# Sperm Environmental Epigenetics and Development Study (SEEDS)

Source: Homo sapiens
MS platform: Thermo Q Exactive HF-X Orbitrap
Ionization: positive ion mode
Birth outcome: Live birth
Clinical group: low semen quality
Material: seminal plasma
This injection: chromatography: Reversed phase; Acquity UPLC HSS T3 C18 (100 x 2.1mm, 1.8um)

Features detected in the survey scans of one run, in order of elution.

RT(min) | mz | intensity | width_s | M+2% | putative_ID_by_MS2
9.60 | 393.225 | 1.7e8 | 6 | - |
9.60 | 317.211 | 5.3e7 | 6 | - | C20H29O3+
9.60 | 353.232 | 4.7e7 | 8 | - | C20H33O5+
9.60 | 335.222 | 4.4e7 | 6 | - |
9.60 | 299.201 | 2.6e7 | 6 | - | C20H27O2+
9.65 | 378.264 | 2.7e7 | 6 | - | C22H36NO4+
9.70 | 149.012 | 6.4e7 | 9 | - |
9.75 | 380.279 | 4.3e7 | 4 | - | C22H38NO4+
9.77 | 393.225 | 2.8e8 | 6 | 2 | C20H34NaO6+
9.77 | 317.211 | 1.3e8 | 6 | - |
9.77 | 353.232 | 9.7e7 | 6 | - | C20H33O5+
9.77 | 299.200 | 8.0e7 | 6 | - | C20H27O2+
9.77 | 335.221 | 6.1e7 | 6 | - |
9.79 | 464.301 | 6.3e7 | 6 | - | C26H42NO6+
9.79 | 466.316 | 3.4e7 | 6 | 4 |
9.79 | 391.209 | 3.0e7 | 10 | - | C20H32NaO6+
9.89 | 149.012 | 6.8e7 | 19 | - |
9.92 | 464.301 | 6.4e7 | 6 | 4 | C26H42NO6+
9.95 | 393.225 | 6.7e8 | 4 | 3 |
9.95 | 317.211 | 3.9e8 | 4 | - |
9.95 | 353.232 | 3.5e8 | 4 | - |
9.95 | 335.221 | 3.4e8 | 4 | 2 |
9.95 | 299.200 | 1.8e8 | 4 | - | C20H27O2+
9.95 | 289.216 | 4.0e7 | 4 | - | C19H29O2+
9.95 | 409.190 | 3.6e7 | 6 | - |
9.95 | 349.237 | 3.3e7 | 4 | - | C21H33O4+
9.95 | 275.200 | 3.1e7 | 4 | - | C18H27O2+
9.95 | 263.200 | 2.7e7 | 4 | - |
10.01 | 490.291 | 9.5e7 | 6 | - | C26H40N3O6+
10.06 | 263.164 | 5.2e7 | 4 | - |
10.06 | 321.167 | 4.8e7 | 4 | - |
10.06 | 245.154 | 3.0e7 | 4 | - | C16H21O2+
10.08 | 247.169 | 1.9e8 | 4 | - | C16H23O2+
10.08 | 323.183 | 1.6e8 | 4 | - |
10.08 | 265.180 | 6.6e7 | 4 | - | C16H25O3+
10.08 | 498.285 | 2.9e7 | 6 | - | C29H40NO6+
10.13 | 139.073 | 4.3e7 | 18 | - |
10.13 | 419.240 | 2.8e7 | 6 | - | C22H36NaO6+
10.15 | 492.307 | 3.0e7 | 6 | - | C26H42N3O6+
10.18 | 393.225 | 3.3e7 | 8 | 2 | C20H34NaO6+
10.25 | 149.012 | 7.2e7 | 22 | - |
10.35 | 464.264 | 2.7e7 | 6 | - |
10.40 | 373.198 | 8.5e8 | 6 | 2 |
10.40 | 333.206 | 8.2e8 | 6 | 2 |
10.40 | 315.195 | 5.3e8 | 4 | 2 | C20H27O3+
10.40 | 297.185 | 8.5e7 | 6 | - |
10.40 | 351.216 | 5.9e7 | 6 | 2 |
10.40 | 389.163 | 4.2e7 | 6 | - |
10.40 | 723.408 | 2.8e7 | 6 | - |
10.43 | 394.259 | 3.3e7 | 6 | - | C22H36NO5+
10.47 | 139.073 | 4.9e7 | 31 | - |
10.47 | 163.977 | 2.5e7 | 73 | - |
10.47 | 118.123 | 2.4e7 | 31 | - |
10.58 | 417.225 | 2.7e7 | 4 | - |
10.65 | 375.214 | 2.2e8 | 6 | 2 |
10.65 | 335.222 | 1.7e8 | 4 | 2 |
10.65 | 317.211 | 7.6e7 | 6 | - |
10.65 | 299.201 | 3.4e7 | 6 | - | C20H27O2+
10.67 | 498.285 | 1.2e8 | 4 | 4 | C29H40NO6+
10.67 | 500.301 | 8.0e7 | 4 | - |
10.67 | 351.214 | 3.4e7 | 6 | - | C20H31O5+
10.74 | 139.073 | 4.8e7 | 6 | - |
10.82 | 375.214 | 1.6e8 | 6 | 2 |
10.82 | 498.285 | 7.7e7 | 6 | 5 | C29H40NO6+
10.82 | 335.222 | 4.9e7 | 6 | - |
10.82 | 317.211 | 4.4e7 | 6 | - |
10.82 | 299.201 | 4.0e7 | 6 | - | C20H27O2+
10.87 | 149.012 | 7.8e7 | 34 | - |
10.94 | 349.198 | 4.8e7 | 4 | - |
11.10 | 149.012 | 8.2e7 | 23 | - |
11.10 | 116.986 | 4.9e7 | 29 | - |
11.10 | 118.123 | 2.5e7 | 29 | - |
11.10 | 163.977 | 2.4e7 | 86 | - |
11.12 | 139.073 | 5.3e7 | 23 | - |
11.17 | 347.183 | 2.6e8 | 6 | 2 |
11.17 | 307.190 | 1.1e8 | 6 | - | C18H27O4+
11.17 | 289.180 | 1.0e8 | 6 | - | C18H25O3+
11.17 | 271.169 | 5.0e7 | 6 | - | C18H23O2+
11.17 | 422.290 | 2.8e7 | 6 | - | C24H40NO5+
11.19 | 303.157 | 2.4e7 | 6 | - |
11.26 | 349.198 | 4.1e8 | 5 | 2 |
11.26 | 309.206 | 2.3e8 | 5 | 2 | C18H29O4+
11.26 | 291.195 | 1.3e8 | 5 | - | C18H27O3+
11.26 | 273.185 | 1.1e8 | 5 | - | C18H25O2+
11.26 | 399.214 | 4.9e7 | 5 | - |
11.26 | 323.222 | 3.5e7 | 5 | - |
11.26 | 245.190 | 2.7e7 | 5 | - | C17H25O+
11.26 | 305.211 | 2.4e7 | 5 | - |
11.28 | 422.290 | 2.8e7 | 5 | - | C24H40NO5+
11.30 | 351.214 | 2.6e8 | 5 | - |
11.30 | 275.201 | 9.5e7 | 5 | - | C18H27O2+
11.30 | 293.211 | 7.3e7 | 5 | - | C18H29O3+
11.30 | 311.222 | 7.2e7 | 5 | - | C18H31O4+
11.30 | 249.185 | 3.5e7 | 5 | - | C16H25O2+
11.30 | 231.174 | 2.8e7 | 5 | - | C16H23O+
11.39 | 349.199 | 4.2e8 | 4 | 2 |
11.39 | 273.185 | 2.2e8 | 4 | 2 | C18H25O2+
11.39 | 291.195 | 1.3e8 | 4 | 2 | C18H27O3+
11.39 | 309.206 | 1.1e8 | 4 | - |
11.39 | 247.169 | 2.8e7 | 4 | - | C16H23O2+
11.44 | 375.214 | 2.8e7 | 6 | - |
11.44 | 436.306 | 2.5e7 | 6 | - | C25H42NO5+
11.51 | 149.012 | 8.6e7 | 12 | - |
11.51 | 434.290 | 5.8e7 | 8 | 3 | C25H40NO5+
11.51 | 116.986 | 5.0e7 | 36 | - |
11.54 | 139.073 | 5.7e7 | 13 | - |
11.54 | 118.123 | 2.6e7 | 28 | - |
11.59 | 373.199 | 4.2e7 | 11 | 2 |
11.61 | 158.154 | 5.9e7 | 6 | - |
11.66 | 303.157 | 1.2e8 | 6 | - |
11.66 | 263.164 | 6.0e7 | 6 | - | C16H23O3+
11.66 | 281.175 | 5.5e7 | 6 | - | C16H25O4+
11.66 | 245.154 | 3.0e7 | 6 | - | C16H21O2+
11.71 | 149.012 | 8.4e7 | 15 | - |
11.71 | 139.073 | 5.3e7 | 11 | - |
11.79 | 375.214 | 5.1e7 | 6 | - |
11.84 | 377.230 | 1.0e8 | 6 | - |
11.84 | 440.247 | 8.0e7 | 4 | - | C23H38NO5S+
11.84 | 301.216 | 6.4e7 | 6 | - |
11.84 | 319.227 | 3.4e7 | 6 | - | C20H31O3+
11.88 | 228.196 | 9.5e7 | 5 | - | C13H26NO2+
11.88 | 282.204 | 8.5e7 | 5 | 2 |
11.88 | 329.172 | 8.2e7 | 5 | 1 |
11.88 | 379.246 | 7.1e7 | 5 | - |
11.88 | 303.232 | 5.3e7 | 5 | - |
11.88 | 250.178 | 3.9e7 | 7 | - |
11.88 | 321.242 | 3.4e7 | 5 | - | C20H33O3+
11.88 | 339.253 | 2.7e7 | 5 | - | C20H35O4+
11.93 | 149.012 | 8.6e7 | 17 | - |
11.93 | 166.985 | 3.2e7 | 110 | - |
11.97 | 373.199 | 1.0e8 | 5 | 2 |
11.97 | 329.172 | 6.3e7 | 5 | - |
11.97 | 333.206 | 5.3e7 | 5 | - |
11.97 | 315.195 | 3.8e7 | 5 | - |
11.97 | 289.180 | 3.0e7 | 4 | - | C18H25O3+
11.99 | 375.214 | 3.2e8 | 5 | 2 |
11.99 | 448.306 | 1.6e8 | 5 | 4 | C26H42NO5+
11.99 | 317.211 | 1.3e8 | 5 | 2 | C20H29O3+
11.99 | 335.222 | 1.0e8 | 5 | 2 |
11.99 | 450.321 | 9.8e7 | 8 | 4 | C26H44NO5+
11.99 | 299.201 | 7.9e7 | 5 | 2 | C20H27O2+
11.99 | 116.986 | 3.7e7 | 10 | - |
12.06 | 139.073 | 5.5e7 | 10 | - |
12.06 | 166.985 | 3.0e7 | 10 | - |
12.11 | 331.188 | 5.9e7 | 5 | - |
12.11 | 274.274 | 3.3e7 | 4 | - |
12.13 | 377.230 | 2.9e8 | 5 | - |
12.13 | 337.237 | 9.6e7 | 5 | - | C20H33O4+
12.13 | 301.216 | 9.3e7 | 5 | - |
12.13 | 319.227 | 8.6e7 | 5 | - | C20H31O3+
12.15 | 484.306 | 4.6e7 | 5 | - | C29H42NO5+
12.19 | 375.214 | 1.3e9 | 6 | 2 |
12.19 | 317.211 | 8.9e8 | 6 | 2 | C20H29O3+
12.19 | 335.221 | 8.9e8 | 6 | 2 |
12.19 | 299.200 | 5.7e8 | 6 | 2 | C20H27O2+
12.19 | 329.172 | 3.5e8 | 4 | - |
12.19 | 307.190 | 1.7e8 | 4 | - | C18H27O4+
12.19 | 281.190 | 8.5e7 | 6 | - |
12.19 | 349.237 | 6.6e7 | 4 | - |
12.19 | 289.180 | 5.0e7 | 4 | - |
12.19 | 727.440 | 3.8e7 | 4 | - |
12.19 | 331.227 | 3.8e7 | 4 | - |
12.19 | 271.169 | 3.5e7 | 4 | - |
12.19 | 291.195 | 3.4e7 | 6 | - |
12.19 | 263.200 | 3.0e7 | 6 | - |
12.19 | 273.185 | 2.9e7 | 6 | - |
12.20 | 265.216 | 5.5e7 | 4 | - | C17H29O2+
12.20 | 289.216 | 5.2e7 | 6 | - |
12.20 | 271.206 | 5.0e7 | 6 | - |
12.20 | 189.091 | 4.4e7 | 6 | - | C12H13O2+
12.20 | 245.190 | 4.4e7 | 6 | - | C17H25O+
12.20 | 215.143 | 3.6e7 | 6 | - |
12.20 | 257.190 | 3.3e7 | 6 | - | C18H25O+
12.20 | 201.127 | 2.8e7 | 6 | - |
12.24 | 377.230 | 3.3e7 | 5 | - |
12.26 | 149.012 | 8.3e7 | 9 | - |
12.26 | 482.290 | 6.9e7 | 5 | 5 | C29H40NO5+
12.26 | 139.073 | 5.8e7 | 8 | - |
12.26 | 116.986 | 4.8e7 | 10 | - |
12.26 | 164.985 | 3.8e7 | 10 | 89 |
12.31 | 331.188 | 1.3e8 | 6 | - |
12.31 | 309.206 | 6.0e7 | 4 | - | C18H29O4+
12.31 | 391.209 | 4.3e7 | 6 | - |
12.31 | 291.195 | 2.7e7 | 6 | - | C18H27O3+
12.34 | 445.220 | 5.0e7 | 5 | - |
12.34 | 405.227 | 4.6e7 | 5 | - |
12.34 | 387.216 | 4.2e7 | 5 | - |
12.36 | 393.225 | 4.6e7 | 5 | - |
12.36 | 348.990 | 3.2e7 | 3 | 96 |
12.39 | 377.230 | 1.1e9 | 5 | 3 |
12.39 | 337.237 | 6.4e8 | 5 | - | C20H33O4+
12.39 | 301.216 | 5.8e8 | 5 | 2 |
12.39 | 319.227 | 5.7e8 | 5 | 2 | C20H31O3+
12.39 | 333.242 | 7.0e7 | 5 | - |
12.39 | 351.253 | 6.7e7 | 5 | - |
12.39 | 265.216 | 5.2e7 | 5 | - |
12.39 | 283.206 | 4.7e7 | 5 | - | C20H27O+
12.39 | 275.200 | 4.4e7 | 5 | - | C18H27O2+
12.39 | 291.232 | 4.0e7 | 5 | - | C19H31O2+
12.39 | 273.221 | 3.6e7 | 5 | - |
12.39 | 277.216 | 3.0e7 | 5 | - | C18H29O2+
12.39 | 257.190 | 2.6e7 | 5 | - | C18H25O+
12.45 | 288.290 | 7.4e7 | 5 | - |
12.45 | 398.241 | 6.0e7 | 5 | - |
12.45 | 376.259 | 3.0e7 | 5 | - | C21H34N3O3+
12.48 | 379.245 | 2.3e8 | 4 | - |
12.48 | 303.232 | 1.2e8 | 4 | - |
12.48 | 321.242 | 5.8e7 | 4 | - | C20H33O3+
12.48 | 339.253 | 4.0e7 | 4 | - | C20H35O4+
12.57 | 149.012 | 8.3e7 | 11 | - |
12.57 | 139.073 | 6.1e7 | 12 | - |
12.57 | 118.123 | 2.5e7 | 6 | - |
12.62 | 139.073 | 7.0e7 | 6 | - |
12.67 | 353.230 | 2.6e7 | 6 | - |
12.69 | 149.012 | 9.1e7 | 11 | - |
12.69 | 288.290 | 8.7e7 | 8 | - |
12.69 | 139.073 | 6.6e7 | 9 | - |
12.72 | 164.985 | 4.2e7 | 25 | - |
12.72 | 195.102 | 3.9e7 | 5 | - |
12.75 | 355.188 | 5.9e7 | 6 | - |
12.75 | 249.110 | 5.6e7 | 6 | - |
12.75 | 333.206 | 3.6e7 | 4 | - | C20H29O4+
12.77 | 116.986 | 5.3e7 | 24 | - |
12.79 | 172.170 | 4.8e7 | 6 | - |
12.84 | 335.222 | 1.3e8 | 6 | - |
12.87 | 164.985 | 3.8e7 | 13 | - |
12.92 | 299.201 | 3.0e8 | 6 | 2 | C20H27O2+
12.92 | 215.143 | 5.0e7 | 6 | - | C15H19O+
12.92 | 281.190 | 3.0e7 | 6 | - | C20H25O+
12.92 | 359.219 | 2.7e7 | 7 | - |
12.94 | 401.230 | 4.4e7 | 9 | - |
12.96 | 427.209 | 2.4e7 | 4 | - |
13.01 | 357.204 | 9.1e8 | 6 | 2 |
13.01 | 317.211 | 6.1e8 | 4 | 2 |
13.01 | 335.222 | 5.5e8 | 6 | - |
13.01 | 691.419 | 3.2e7 | 4 | - |
13.06 | 149.012 | 9.1e7 | 14 | - |
13.06 | 166.985 | 4.2e7 | 43 | - |
13.06 | 164.985 | 4.0e7 | 6 | - |
13.06 | 118.123 | 3.0e7 | 10 | - |
13.08 | 239.162 | 3.0e7 | 7 | - |
13.11 | 403.245 | 2.5e7 | 7 | - |
13.13 | 359.219 | 4.1e8 | 6 | 2 |
13.13 | 319.227 | 1.3e8 | 6 | - | C20H31O3+
13.13 | 301.216 | 1.2e8 | 6 | 2 |
13.15 | 337.237 | 2.0e8 | 4 | 2 | C20H33O4+
13.23 | 139.073 | 7.1e7 | 8 | - |
13.31 | 353.230 | 2.7e7 | 6 | - |
13.33 | 116.986 | 5.0e7 | 11 | - |
13.39 | 139.073 | 6.4e7 | 6 | - |
13.41 | 249.183 | 5.3e7 | 6 | - |
13.44 | 316.321 | 5.7e7 | 6 | - |
13.46 | 149.012 | 9.7e7 | 9 | - |
13.46 | 118.123 | 3.3e7 | 16 | - |
13.54 | 249.182 | 7.0e7 | 5 | - |
13.56 | 383.219 | 2.8e7 | 6 | - |
13.59 | 139.073 | 7.6e7 | 9 | - |
13.64 | 316.321 | 3.9e7 | 6 | - |
13.67 | 120.979 | 2.6e7 | 20 | - |
13.70 | 116.986 | 5.1e7 | 10 | - |
13.80 | 149.012 | 9.0e7 | 6 | - |
13.80 | 277.180 | 2.6e7 | 9 | - | C17H25O3+
13.83 | 139.073 | 8.3e7 | 21 | - |
13.85 | 235.169 | 3.2e7 | 6 | - |
13.99 | 139.073 | 8.6e7 | 19 | - |
14.07 | 120.980 | 2.8e7 | 51 | - |
14.09 | 164.985 | 4.7e7 | 86 | - |
14.23 | 139.073 | 8.0e7 | 8 | - |
14.23 | 118.123 | 3.4e7 | 9 | - |
14.23 | 357.204 | 2.5e7 | 5 | - |
14.30 | 149.012 | 8.0e7 | 9 | - |
14.33 | 335.125 | 1.2e8 | 6 | - |
14.38 | 301.141 | 1.1e8 | 5 | - |
14.38 | 149.023 | 3.6e7 | 9 | - |
14.44 | 149.012 | 7.2e7 | 11 | - |
14.44 | 118.123 | 3.5e7 | 6 | - |
14.46 | 339.193 | 2.9e7 | 6 | - |
14.54 | 120.980 | 2.8e7 | 6 | - |
14.57 | 139.073 | 8.3e7 | 10 | - |
14.62 | 139.073 | 8.4e7 | 14 | - |
14.67 | 116.986 | 3.1e7 | 13 | - |
14.70 | 120.980 | 3.0e7 | 11 | - |
14.75 | 120.979 | 3.1e7 | 16 | - |
14.83 | 120.980 | 2.6e7 | 9 | - |
14.86 | 118.123 | 3.7e7 | 13 | - |
14.96 | 149.012 | 6.1e7 | 11 | - |
15.04 | 118.123 | 4.3e7 | 8 | - |
15.04 | 309.204 | 4.2e7 | 5 | - |
15.07 | 139.073 | 7.9e7 | 24 | - |
15.07 | 149.012 | 6.0e7 | 11 | - |
15.07 | 164.985 | 4.9e7 | 40 | - |
15.07 | 120.980 | 3.2e7 | 22 | - |
15.07 | 168.980 | 2.7e7 | 63 | - |
15.07 | 134.118 | 2.6e7 | 33 | - |
15.07 | 87.081 | 2.6e7 | 30 | - |
15.10 | 118.123 | 4.3e7 | 11 | - |
15.23 | 139.073 | 8.0e7 | 30 | - |
15.25 | 120.980 | 3.3e7 | 11 | - |
15.39 | 118.123 | 4.7e7 | 17 | - |
15.41 | 87.081 | 3.5e7 | 8 | - |
15.47 | 120.980 | 3.2e7 | 8 | - |
15.52 | 325.235 | 2.8e8 | 5 | - |
15.52 | 285.242 | 4.0e7 | 5 | - |
15.57 | 164.985 | 4.8e7 | 22 | - |
15.65 | 120.980 | 3.5e7 | 17 | - |
15.67 | 87.081 | 5.4e7 | 22 | - |
15.70 | 134.118 | 3.0e7 | 33 | - |
15.83 | 139.073 | 6.7e7 | 14 | - |
15.83 | 164.985 | 4.9e7 | 13 | 1 |
15.83 | 120.979 | 3.7e7 | 10 | - |
15.86 | 87.081 | 6.6e7 | 16 | - |
15.86 | 480.309 | 3.9e7 | 5 | - | LPE 18:1, C23H46NO7P [M+H]+
15.94 | 118.123 | 5.3e7 | 35 | - |
15.94 | 134.118 | 3.3e7 | 13 | - |
15.94 | 168.980 | 2.9e7 | 16 | - |
15.96 | 164.985 | 5.0e7 | 14 | - |
15.96 | 120.980 | 3.9e7 | 14 | - |
16.02 | 120.979 | 3.6e7 | 14 | - |
16.04 | 353.266 | 2.7e8 | 5 | - |
16.04 | 313.274 | 1.2e8 | 5 | - |
16.09 | 139.073 | 5.9e7 | 14 | - |
16.12 | 168.980 | 3.1e7 | 11 | - |
16.12 | 167.983 | 2.6e7 | 14 | - |
16.15 | 87.081 | 7.4e7 | 9 | - |
16.15 | 139.073 | 4.5e7 | 10 | - |
16.17 | 353.266 | 3.3e9 | 4 | 2 |
16.17 | 313.273 | 1.1e9 | 4 | - |
16.17 | 331.284 | 6.8e8 | 4 | - |
16.17 | 239.237 | 9.8e7 | 4 | - | C16H31O+
16.17 | 683.543 | 4.9e7 | 4 | - |
16.17 | 271.263 | 4.6e7 | 4 | - | C17H35O2+
16.17 | 341.268 | 2.8e7 | 4 | - |
16.17 | 348.311 | 2.5e7 | 4 | - | C19H42NO4+
16.22 | 118.123 | 4.9e7 | 9 | - |
16.22 | 134.118 | 3.1e7 | 10 | - |
16.27 | 482.324 | 8.5e7 | 5 | - |
16.27 | 524.372 | 2.8e7 | 8 | - | LPC 18:0, C26H54NO7P [M+H]+
16.32 | 139.073 | 4.8e7 | 14 | - |
16.40 | 87.081 | 8.8e7 | 18 | - |
16.40 | 379.282 | 5.9e7 | 6 | - |
16.40 | 129.030 | 2.5e7 | 16 | - |
16.42 | 120.980 | 4.6e7 | 16 | - |
16.42 | 134.118 | 4.1e7 | 16 | - |
16.45 | 166.985 | 9.2e7 | 19 | 2 |
16.45 | 367.282 | 6.1e7 | 6 | - | C20H40NaO4+
16.45 | 164.985 | 5.2e7 | 17 | - |
16.45 | 167.983 | 4.5e7 | 14 | - |
16.47 | 87.081 | 9.5e7 | 16 | - |
16.47 | 139.073 | 4.5e7 | 16 | - |
16.50 | 134.118 | 3.6e7 | 8 | - |
16.55 | 129.030 | 2.9e7 | 13 | - |
16.63 | 87.080 | 9.2e7 | 11 | - |
16.68 | 381.297 | 3.4e9 | 4 | 3 |
16.68 | 341.305 | 3.2e8 | 4 | 2 |
16.68 | 359.315 | 2.2e8 | 4 | - |
16.68 | 739.606 | 6.6e7 | 4 | - |
16.68 | 267.268 | 3.4e7 | 4 | - | C18H35O+
16.68 | 376.342 | 2.6e7 | 9 | - | C21H46NO4+
16.78 | 139.073 | 2.9e7 | 23 | - |
16.81 | 87.080 | 9.4e7 | 6 | - |
16.81 | 118.123 | 7.4e7 | 8 | - |
16.81 | 168.980 | 4.8e7 | 39 | - |
16.81 | 101.096 | 2.8e7 | 122 | - |
16.81 | 199.011 | 2.4e7 | 39 | - |
16.86 | 413.266 | 1.9e8 | 5 | - |
16.86 | 87.081 | 9.4e7 | 13 | - |
16.86 | 118.123 | 8.7e7 | 11 | - |
16.86 | 391.284 | 2.4e7 | 5 | - |
16.94 | 134.118 | 5.3e7 | 8 | - |
16.97 | 166.985 | 1.8e8 | 22 | - |
16.97 | 167.983 | 1.1e8 | 22 | - |
16.97 | 120.979 | 8.0e7 | 9 | - |
16.97 | 122.975 | 3.1e7 | 20 | - |
17.07 | 118.123 | 9.1e7 | 16 | - |
17.07 | 134.118 | 5.4e7 | 14 | - |
17.10 | 120.980 | 9.0e7 | 13 | - |
17.15 | 104.107 | 3.1e7 | 13 | - |
17.18 | 120.980 | 9.4e7 | 6 | - |
17.18 | 118.123 | 9.2e7 | 5 | - |
17.23 | 167.983 | 1.4e8 | 13 | - |
17.23 | 441.298 | 1.1e8 | 10 | 4 |
17.23 | 118.123 | 1.1e8 | 29 | - |
17.23 | 120.979 | 1.0e8 | 6 | - |
17.23 | 168.980 | 8.5e7 | 25 | - |
17.23 | 164.985 | 6.0e7 | 36 | - |
17.23 | 134.118 | 5.7e7 | 6 | - |
17.23 | 199.011 | 4.7e7 | 25 | - |
17.23 | 122.975 | 4.0e7 | 14 | - |
17.23 | 129.030 | 2.8e7 | 38 | - |
17.23 | 192.008 | 2.7e7 | 13 | - |
17.23 | 83.060 | 2.6e7 | 27 | - |
17.28 | 120.980 | 9.3e7 | 10 | - |
17.34 | 134.118 | 6.3e7 | 14 | - |
17.34 | 164.985 | 6.0e7 | 8 | - |
17.36 | 120.980 | 1.1e8 | 6 | - |
17.36 | 199.011 | 4.8e7 | 27 | - |
17.36 | 192.009 | 3.1e7 | 8 | - |
17.42 | 120.980 | 9.8e7 | 8 | - |
17.44 | 122.975 | 4.4e7 | 21 | - |
17.47 | 120.980 | 1.1e8 | 8 | - |
